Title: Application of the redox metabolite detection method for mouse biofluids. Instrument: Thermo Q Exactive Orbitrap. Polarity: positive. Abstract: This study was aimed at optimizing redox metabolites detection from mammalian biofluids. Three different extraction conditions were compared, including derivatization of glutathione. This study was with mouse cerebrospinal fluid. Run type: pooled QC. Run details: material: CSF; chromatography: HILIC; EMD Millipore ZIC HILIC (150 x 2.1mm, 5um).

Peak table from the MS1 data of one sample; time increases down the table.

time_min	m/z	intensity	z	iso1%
6.20	180.087	1.9e4	-	-
6.20	250.050	1.8e4	-	-
6.23	273.071	6.4e4	-	-
6.23	358.124	6.1e4	-	-
6.23	104.053	5.6e4	-	-
6.23	312.120	5.5e4	-	-
6.23	134.118	3.7e4	-	-
6.23	253.080	3.7e4	-	-
6.23	293.074	3.2e4	-	-
6.23	213.087	3.0e4	-	-
6.23	237.169	2.9e4	-	-
6.23	116.107	2.8e4	-	-
6.23	129.139	2.5e4	-	-
6.23	213.185	1.9e4	-	-
6.23	91.054	1.8e4	-	-
6.23	550.217	1.8e4	-	-
6.23	490.400	1.7e4	-	-
6.23	157.086	1.6e4	-	-
6.25	140.044	5.9e4	-	-
6.25	127.050	3.4e4	-	-
6.25	142.050	2.8e4	-	-
6.25	144.081	2.7e4	-	-
6.25	203.143	2.4e4	-	-
6.25	175.043	2.0e4	-	-
6.25	300.201	1.8e4	-	-
6.28	204.106	5.6e4	-	-
6.28	118.065	3.3e4	-	-
6.28	157.071	3.2e4	-	-
6.28	159.092	2.6e4	-	-
6.28	425.363	2.3e4	-	-
6.28	142.097	2.3e4	-	-
6.28	147.076	1.9e4	-	-
6.30	180.159	3.1e4	-	-
6.30	146.060	2.8e4	-	-
6.30	164.055	2.5e4	-	-
6.30	90.055	2.0e4	-	-
6.30	141.139	2.0e4	-	-
6.30	176.092	1.8e4	-	-
6.33	171.076	4.5e4	-	-
6.33	129.066	4.3e4	-	-
